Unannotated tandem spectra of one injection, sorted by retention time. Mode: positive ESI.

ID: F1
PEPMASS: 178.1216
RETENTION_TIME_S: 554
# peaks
178.1197:1000
136.9337:101
119.0518:384
91.0512:93

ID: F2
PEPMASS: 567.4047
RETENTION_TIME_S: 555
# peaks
565.2842:83
425.3630:48
424.3661:281
423.3623:1000
405.3511:30
269.2261:26
261.2223:29
255.2102:50
233.1875:33
227.1803:33
219.1721:28
217.1980:51
215.1777:48
205.1941:27
203.1773:131
202.1652:37
201.1624:177
191.1783:30
189.1660:86
187.1457:33
177.1636:39
173.1336:46
163.1475:34
149.1305:28
147.1140:32
146.0521:31
145.1012:55
145.0488:163
135.1151:58
123.1171:37
121.1003:41
119.0870:55
111.0802:28
109.1030:33
101.0245:31
95.0852:41

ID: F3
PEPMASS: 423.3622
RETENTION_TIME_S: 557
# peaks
423.3560:1000
404.1086:101
291.2396:73
269.2269:171
243.2147:196
239.1763:70
233.0365:67
221.1839:104
220.1778:76
217.1916:89
213.1597:107
213.0902:122
204.1882:131
202.1665:125
201.1643:202
199.1445:128
191.1790:141
189.1652:199
187.1484:220
180.1511:70
178.1710:156
177.1657:131
173.1322:116
165.1284:76
150.1356:70
149.1277:67
147.1148:202
146.1030:92
145.1039:86
139.1118:80
135.1152:76
125.0994:107
123.0828:98
109.1020:116
108.0894:83
83.0871:92

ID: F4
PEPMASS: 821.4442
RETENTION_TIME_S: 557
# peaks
805.4377:63
804.4355:429
803.4346:900
788.4399:65
787.4160:67
786.4285:566
786.3391:72
785.4263:1000
784.9909:61
717.3735:63
584.2438:61
582.2356:117
581.2327:333
580.2194:229
567.2149:63
566.2234:63
535.2403:75
529.2493:60
521.2208:128
509.2124:98
508.2044:84
507.1974:233
463.2175:137
461.1978:84
449.2123:63
448.3711:70
447.1865:88
417.1699:60
370.3600:70
299.2668:68
298.1283:137
297.1233:490
295.0950:79
251.1121:89
238.1132:103
139.0418:65

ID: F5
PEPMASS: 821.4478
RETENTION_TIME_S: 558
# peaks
818.4992:37
806.4564:63
806.4219:38
805.4539:103
804.4432:429
803.4378:979
787.4343:173
786.4305:577
786.3642:41
785.4233:1000
785.3434:56
615.6917:37
598.2380:42
593.2508:111
582.2482:68
581.2363:254
580.2317:354
567.2285:54
566.2227:37
565.2066:170
553.0303:37
535.2435:39
521.1758:47
508.1955:55
507.2005:185
506.2039:51
470.3423:41
461.2048:50
359.3214:36
358.1548:40
337.2816:57
299.1400:50
298.1205:135
297.1260:300
177.0431:38
145.1030:37

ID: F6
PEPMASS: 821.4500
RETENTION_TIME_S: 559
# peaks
808.4420:79
804.4381:673
803.4348:763
787.4532:130
787.3796:89
786.4227:487
785.4308:1000
756.4650:87
740.5551:77
648.9011:99
582.2419:84
581.2388:329
580.2255:242
561.7319:89
536.2397:102
523.2316:115
521.2173:94
508.2108:130
507.2104:163
471.3423:156
447.2294:82
421.2624:79
401.8618:77
397.1568:82
339.3000:99
298.1231:138
297.1255:408
262.0160:87
253.0884:74
251.1180:94
237.1075:145
237.0349:97
235.1276:77
230.1480:77
211.0258:71
175.1070:74

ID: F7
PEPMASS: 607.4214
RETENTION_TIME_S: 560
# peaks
547.2314:68
435.3431:20
433.3904:20
432.3852:76
431.3866:343
402.1855:22
316.9535:25
297.2500:35
224.9805:22
221.9442:22
203.1825:24
193.1355:24
183.1357:21
177.0743:25
177.0437:21
167.0968:25
166.0943:125
165.0902:1000
157.0267:24
155.0973:23
153.1628:22
139.1165:35
137.0952:55
97.1004:33

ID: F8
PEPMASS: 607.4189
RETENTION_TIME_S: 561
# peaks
432.3918:100
431.3894:271
219.1353:25
166.0943:54
165.0899:1000
159.0272:36
133.1036:37
85.0290:26

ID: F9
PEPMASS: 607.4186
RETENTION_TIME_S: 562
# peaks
605.5190:25
605.3868:23
604.4457:38
590.3816:23
580.2717:34
569.4410:22
547.2209:22
533.2574:23
521.2952:23
500.0724:26
481.2874:26
461.1131:22
441.3770:37
432.3961:94
431.3905:325
411.3699:26
407.3109:27
391.2810:21
371.2490:22
359.2630:22
323.1034:44
285.9871:23
279.9868:26
257.2171:22
253.0630:23
251.1659:21
226.9530:21
166.0932:139
165.0898:1000
159.0225:24
153.0900:21
149.0936:22
138.0994:24
131.0401:33
97.1008:41
83.0861:35

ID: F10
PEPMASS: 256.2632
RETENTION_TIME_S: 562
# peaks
256.2650:1000
251.9115:68
239.1523:78
223.1159:85
208.0091:75
190.9139:71
184.1168:61
121.1010:102
109.1001:102
95.0837:75

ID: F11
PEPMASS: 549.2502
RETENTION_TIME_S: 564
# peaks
549.2524:1000
541.8638:96
541.3113:110
535.2548:165
532.3206:148
523.2603:120
521.2607:203
514.2864:103
480.1258:103
478.1845:96
465.2612:120
463.2108:165
452.2622:155
451.2104:155
449.0571:172
447.2126:196
436.2674:110
434.2301:186
433.2060:148
419.2280:127
409.2505:124
407.2253:165
406.3310:110
406.2202:100
390.1969:110
382.9222:103
323.1454:103
306.1944:96
269.1653:120
259.9276:96
256.9536:96
225.1103:134
184.0713:261
147.1186:103
104.1071:93
103.0542:120

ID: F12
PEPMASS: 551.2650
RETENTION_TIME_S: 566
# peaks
551.2663:1000
549.3058:32
549.2612:55
536.3243:29
533.2989:36
524.2610:24
523.2698:181
507.2873:26
495.2672:54
493.3797:27
477.2284:46
463.2127:89
451.2428:26
450.2421:42
449.2776:46
449.1924:26
435.2212:45
424.2489:28
423.2321:26
422.2535:52
421.1993:84
408.2292:41
407.2272:34
393.2067:30
391.1996:24
370.3463:26
369.3358:138
340.3136:31
283.2707:24
184.1693:45
177.0538:31
169.1307:24
120.9964:24
115.9622:49
106.0473:42
104.1048:35

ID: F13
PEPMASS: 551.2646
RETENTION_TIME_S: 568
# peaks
551.2651:1000
533.3978:18
524.2830:20
523.2694:169
498.3082:21
495.2642:36
494.2294:37
477.2447:34
464.2151:31
463.2141:56
451.2517:38
450.2420:40
449.2231:30
442.3707:21
441.3818:20
436.2285:18
435.2094:48
433.2042:22
425.2635:19
423.2536:57
422.2524:26
421.2072:46
419.1958:18
408.2343:24
407.2352:19
407.2033:20
394.2234:35
393.2017:23
370.3369:23
369.3367:95
353.2604:19
340.3335:20
283.2731:28
203.1768:25
202.9644:21
88.0369:22

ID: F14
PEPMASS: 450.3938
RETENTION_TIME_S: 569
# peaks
413.3342:28
411.3556:22
390.3429:185
389.3430:736
389.2896:52
151.0745:21
138.0624:74
137.0586:1000

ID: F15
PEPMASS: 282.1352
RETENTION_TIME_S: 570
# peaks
282.1351:901
280.2570:93
273.1320:96
264.1261:349
257.1010:81
252.1265:1000
243.1193:475
241.1246:221
237.2298:72
234.1111:96
233.8938:72
230.1211:72
229.1212:334
228.0984:84
227.1096:99
226.1018:69
223.1156:75
222.1108:555
215.1063:107
214.0987:209
207.0946:99
205.0763:113
200.0860:122
199.0783:75
196.0561:72
193.0837:78
191.0154:84
186.9280:81
181.1564:78
180.0779:75
177.1617:72
165.0387:99
150.1155:266
123.1226:66
98.1068:75
97.1007:75

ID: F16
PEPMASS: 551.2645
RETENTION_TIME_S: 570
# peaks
551.2664:1000
549.2400:63
548.2432:53
533.2627:56
527.9886:117
527.4890:47
523.2657:225
519.7747:44
506.2123:56
495.2687:64
489.3939:46
485.2390:42
478.2374:53
475.2180:59
451.2983:42
436.2162:70
436.1809:61
435.2135:90
421.1997:102
394.2052:51
390.2893:41
385.3032:46
381.2048:54
376.4383:51
370.3390:46
341.3286:97
311.2009:58
298.1427:90
268.8300:46
239.1774:41
213.1288:53
189.1613:46
184.1661:76
157.1200:44
142.0232:146
88.0396:70

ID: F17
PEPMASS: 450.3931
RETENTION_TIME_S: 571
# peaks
391.3442:28
390.3452:119
389.4412:22
389.3412:928
389.2621:30
151.0749:78
138.0635:40
137.0589:1000
109.0645:32

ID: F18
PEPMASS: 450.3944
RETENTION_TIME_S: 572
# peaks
448.3457:21
448.2019:24
431.3633:25
430.3796:28
429.3766:32
413.3622:37
411.3636:33
392.8754:22
390.3437:232
389.3377:1000
387.6506:20
364.2480:20
319.2633:21
270.9719:33
247.2542:21
193.1994:29
139.0932:20
138.0610:111
137.0589:724

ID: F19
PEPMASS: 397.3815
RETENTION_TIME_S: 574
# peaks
397.3773:1000
395.3585:160
395.2214:135
380.2967:94
380.2010:135
378.2993:119
356.2107:102
348.1180:90
341.1846:94
315.3040:201
285.2467:115
273.2622:131
239.1998:139
235.2436:102
229.1924:107
215.9987:115
215.1797:299
207.2082:115
202.1671:131
191.1003:94
188.1502:94
184.9832:135
183.8714:98
182.9417:127
175.1440:180
163.1452:102
147.1169:275
145.1008:119
135.9651:131
127.1102:111
120.0888:107
117.0886:98
111.1038:119
109.0997:123
95.0834:94
81.0640:164

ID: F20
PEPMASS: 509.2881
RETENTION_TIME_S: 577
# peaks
509.2844:1000
507.3380:55
507.2832:83
506.3647:47
506.3274:31
492.8610:42
486.8769:34
412.0648:32
380.3217:32
369.3531:160
367.1909:101
344.0397:36
328.0882:52
313.2722:39
313.2041:53
280.1050:39
267.2672:31
245.0735:32
243.2040:42
233.2267:31
223.0660:47
222.0883:31
221.1155:31
197.0740:31
187.1022:42
185.1286:32
175.1418:78
175.1051:38
161.1360:58
159.1179:40
147.0976:71
142.0253:292
139.1441:39
135.1101:47
119.0848:78
111.1186:29

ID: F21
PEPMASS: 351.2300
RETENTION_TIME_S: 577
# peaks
351.2318:1000
349.2719:914
349.2312:80
349.1880:48
349.1425:73
349.1119:62
332.2946:118
331.2220:135
330.9713:114
327.0917:90
326.9399:62
316.2185:73
314.2717:66
313.2048:55
308.1590:111
306.3050:107
297.3461:55
291.1178:76
289.1822:66
279.0912:90
261.1436:86
261.1151:52
249.1820:76
241.0817:48
240.1152:52
235.1789:86
215.1376:69
199.0709:90
196.9988:55
191.0750:93
181.0753:93
151.1116:76
149.0241:73
146.1026:125
119.0766:111
119.0506:52

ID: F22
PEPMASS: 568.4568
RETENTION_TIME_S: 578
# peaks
568.4586:1000
565.2670:29
501.1757:20
425.3762:20
423.3686:25
406.3547:22
405.3621:22
391.1973:20
386.3898:24
379.2383:22
374.0848:21
369.3566:258
368.3523:868
328.3254:36
325.1269:22
313.3007:18
312.2963:42
311.2937:234
299.7523:20
297.2527:19
295.3328:25
289.0272:20
279.2955:20
239.1772:20
233.1902:18
209.1467:18
204.1825:21
181.0863:19
168.0801:19
163.1483:22
145.1013:36
135.1157:18
133.0860:20
123.1159:70
102.0927:18
95.0879:22

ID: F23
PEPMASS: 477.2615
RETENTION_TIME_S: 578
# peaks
477.2615:1000
475.2607:125
459.3404:142
458.3326:101
456.6763:130
443.3539:182
431.3488:125
419.3622:239
416.3649:255
415.3512:696
394.1621:89
372.9334:121
371.0163:101
357.1542:93
319.2608:101
306.1559:101
303.2187:89
301.9576:85
290.9760:101
276.1210:105
225.1248:89
209.1899:85
203.1415:130
195.0709:85
188.1048:113
181.9878:125
179.0714:121
177.1646:113
163.0747:348
161.1250:146
138.0691:101
137.1276:85
137.0568:368
136.1145:93
105.0756:138
86.0969:125

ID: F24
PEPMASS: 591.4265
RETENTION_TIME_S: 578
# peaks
591.4261:90
589.4324:229
551.3022:20
438.1982:20
430.3812:27
429.3607:58
413.3748:65
412.3642:382
411.3608:1000
393.3461:42
334.2171:26
210.1392:20
149.1320:23
137.0609:27
81.0676:24

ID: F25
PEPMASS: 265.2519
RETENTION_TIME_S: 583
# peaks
265.2532:1000
247.2418:157
208.0485:73
204.0864:82
164.9890:115
157.9742:79
150.0981:73
149.1308:54
133.1017:82
125.0946:60
124.0865:97
122.1057:85
121.0965:97
113.9654:88
111.0701:63
109.0979:133
107.0857:139
97.0668:97
95.0868:79
85.0632:63
81.0711:184

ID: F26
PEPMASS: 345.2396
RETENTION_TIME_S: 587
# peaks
345.2405:1000
343.1967:123
343.1349:48
329.2445:59
328.2556:53
323.2600:61
321.9249:72
321.2407:69
305.2297:53
288.8516:51
284.1049:48
283.2578:37
265.2520:69
263.2309:59
258.2462:67
256.2383:53
252.0798:61
250.0591:43
249.8764:69
235.2425:51
226.2132:53
215.9921:51
215.9365:32
187.1065:61
163.1487:48
133.1018:45
119.0881:115
95.0876:109

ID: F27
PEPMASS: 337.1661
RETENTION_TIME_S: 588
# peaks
337.1640:1000
335.1570:237
292.2586:89
279.0807:127
243.0791:98
241.0622:95
240.0645:92
239.0655:98
232.0462:85
226.0457:104
225.0379:142
223.2032:85
205.0229:104
199.0266:108
198.9974:111
189.0067:418
185.0133:231
184.9860:237
181.0037:101
180.9899:101
179.0135:117
175.1458:89
174.9922:117
170.9928:85
169.0158:240
156.0246:95
155.0041:285
153.0218:161
144.9884:95
141.9854:136
140.9862:335
131.9901:82
131.0026:95
95.0844:108
85.0636:95
83.0853:108

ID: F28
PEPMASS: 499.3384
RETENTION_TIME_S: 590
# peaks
499.3393:1000
497.4396:7
497.4000:14
497.3564:17
497.2823:69
496.3566:14
496.2786:8
494.4798:7
486.3264:7
484.3085:14
480.3081:9
479.3556:12
456.2733:7
449.2142:9
443.1990:7
433.3217:10
426.2289:9
424.2284:11
413.2182:11
372.2088:16
339.2164:7
339.0048:7
276.1413:8
242.1194:14
229.0442:9
209.0829:8
191.0027:7
184.1293:7
177.1640:8
160.0779:8
142.9520:9
140.9597:7
140.0657:43
137.1331:9
100.1213:7
95.0870:7

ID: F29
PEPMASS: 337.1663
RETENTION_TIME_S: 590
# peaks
337.1666:1000
335.1681:102
284.1565:69
256.9391:91
256.0686:91
232.8812:76
215.0072:65
214.0074:63
205.0475:78
203.0499:82
201.0011:84
199.0182:102
199.0029:117
191.0299:71
190.9993:78
189.0024:95
185.0525:71
185.0062:166
183.0293:69
177.0208:60
176.9865:63
174.9945:125
171.0320:125
169.0168:127
167.0079:93
165.0028:69
155.0062:69
154.0026:84
150.9787:97
140.9853:67
131.0007:166
123.9774:63
95.0859:63
85.1008:69
83.0868:112
81.0713:123

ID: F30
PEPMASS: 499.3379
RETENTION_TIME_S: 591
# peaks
499.3393:1000
497.3787:23
497.2743:272
497.2003:15
496.2766:28
484.3093:53
482.4063:17
481.3354:51
479.4059:22
479.3635:19
432.1194:16
425.3277:14
424.2332:14
423.3368:15
396.2628:17
394.0770:22
383.2777:15
373.2208:20
372.2160:62
339.2470:23
298.2792:21
268.8334:13
255.0864:22
252.0896:34
243.1188:19
237.1184:14
218.1127:22
211.0977:20
206.1065:16
181.0278:16
140.0685:141
125.0178:15
121.1062:16
121.0640:14
98.9817:13
87.0415:19

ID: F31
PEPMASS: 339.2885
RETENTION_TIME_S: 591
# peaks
339.2931:1000
337.2401:118
337.1679:730
314.1298:81
296.3311:81
273.1170:102
265.2499:263
245.2306:149
213.0055:77
211.0293:170
209.0425:84
204.8849:90
201.9710:77
199.0298:195
199.0100:167
195.1747:139
191.0381:99
189.1665:99
184.9796:84
184.0077:93
179.0033:105
167.0177:158
156.9957:77
155.0067:155
154.9643:99
152.9951:77
151.0166:108
125.0989:96
121.0963:133
115.9898:90
105.0735:93
102.0709:121
97.0956:177
95.0828:130
85.0659:102
83.0875:245

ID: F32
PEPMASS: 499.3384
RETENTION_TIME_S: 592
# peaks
499.3358:634
497.7223:80
497.4226:111
497.3636:111
497.2770:1000
497.1186:69
496.2943:151
485.3573:61
484.3158:127
481.3429:64
476.7592:64
457.2717:117
444.2265:58
442.2233:119
441.2221:72
439.2031:74
406.2086:82
379.2791:69
372.2172:188
323.1415:72
315.1108:72
293.0219:64
283.1644:74
233.0005:74
229.0514:56
223.0955:61
222.1526:56
193.0813:114
190.0710:96
185.1125:69
171.1053:82
152.0507:66
151.1469:53
136.0775:85
121.0590:74
101.0674:82

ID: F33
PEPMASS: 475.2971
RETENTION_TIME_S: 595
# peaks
475.2982:616
473.3646:20
457.9184:25
436.1811:20
434.1140:24
421.2640:20
420.2443:154
420.1825:22
419.2337:782
419.0885:39
416.3236:23
381.1686:38
364.1718:223
363.7806:21
363.3461:23
363.1707:1000
325.1071:20
308.1096:71
307.1086:943
292.1150:25
269.0613:26
253.0517:25
252.0495:200
251.0460:919
249.1048:22
247.2081:20
233.0338:42
231.0777:20
219.0035:25
187.1554:29
175.0143:51
173.1348:29
147.1194:38
132.0927:25

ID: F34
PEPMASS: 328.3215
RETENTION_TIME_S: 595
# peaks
328.3173:1000
326.2712:34
313.2513:45
311.2896:158
310.3127:86
305.2721:41
301.1476:33
272.2476:38
263.2209:36
261.8882:33
252.0553:55
223.1182:46
221.2285:46
220.8804:38
217.1942:46
207.1250:70
189.1628:38
181.1246:48
161.1260:38
152.0633:36
149.1302:43
149.0886:41
140.1052:45
135.1185:103
133.0989:31
133.0626:43
119.0872:38
116.0675:50
111.0787:41
109.1004:99
103.0744:33
97.0993:51
95.0831:77
85.0960:38
85.0637:43
81.0712:41

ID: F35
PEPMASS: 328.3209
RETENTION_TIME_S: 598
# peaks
328.3231:1000
326.3748:80
326.2712:37
320.0341:50
317.6851:53
314.2608:53
313.2513:41
311.2895:78
310.3153:46
310.2837:53
305.1379:46
304.8952:37
287.9034:50
267.9625:30
266.0983:50
227.1966:28
203.0985:67
176.9620:37
161.0469:37
147.1181:64
125.0181:85
109.0976:39
83.0885:53

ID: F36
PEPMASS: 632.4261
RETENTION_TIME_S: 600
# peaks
632.4339:135
630.2962:26
611.7334:30
605.8450:20
556.0638:29
535.2728:26
522.3854:21
412.9012:32
412.3624:27
397.2136:22
316.0750:28
301.1669:30
260.1851:20
217.0677:72
216.1374:43
216.0618:1000
199.1803:20
198.0532:128
186.9698:24
173.0927:21
173.0191:43
171.1141:30
165.1620:25
137.0552:57
117.0896:25

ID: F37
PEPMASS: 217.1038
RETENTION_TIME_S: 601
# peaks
217.1063:1000
212.9451:112
202.9697:47
197.9220:82
197.0541:164
152.9278:108
147.0638:99
135.9243:99
133.9280:190
97.1016:95
94.8972:73
90.9739:78

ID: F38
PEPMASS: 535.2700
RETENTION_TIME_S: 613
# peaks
535.2695:1000
524.9573:10
521.2553:10
520.2477:12
508.2800:23
508.2403:9
507.2682:26
506.2357:9
505.2283:10
493.2555:18
492.2686:10
477.2331:11
476.2615:16
463.2860:35
462.2391:12
461.2278:45
449.2593:11
448.2731:15
448.2202:17
447.2526:23
447.2173:49
433.2364:36
419.3484:12
419.2192:22
418.2110:11
417.2072:18
404.1961:11
398.3813:29
397.3722:56
375.1638:9
362.3749:11
288.1648:10
282.2808:13
240.0131:10
175.1502:20
142.0243:121

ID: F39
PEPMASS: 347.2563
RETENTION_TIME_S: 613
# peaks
347.2580:1000
345.1574:66
287.1863:79
276.1062:89
273.2189:60
261.0655:60
247.1982:76
243.2022:152
226.1970:96
224.0616:93
201.1183:56
155.1067:79
140.9785:113
138.1337:119
133.9314:46
131.0834:86
95.0821:56
81.0676:106

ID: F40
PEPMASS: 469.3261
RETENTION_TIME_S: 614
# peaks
469.3279:1000
467.2447:68
466.3804:39
428.3612:121
427.3568:315
409.3401:166
356.2971:42
334.9854:43
309.2598:47
305.2795:42
295.2372:40
273.2165:48
261.2396:40
247.2054:62
244.0268:43
238.9236:40
235.1265:39
217.1977:42
215.1843:47
205.0458:64
203.1756:68
191.1775:50
189.1589:68
188.0356:129
187.1369:70
187.0369:616
175.0775:42
173.0151:42
163.1462:112
161.1294:76
149.1293:42
135.1154:70
121.0983:53
119.0842:135
109.1021:53
97.1031:40

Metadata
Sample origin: Mus musculus
Acquired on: maXis
Dataset: CalTech murine model autism study
Keywords: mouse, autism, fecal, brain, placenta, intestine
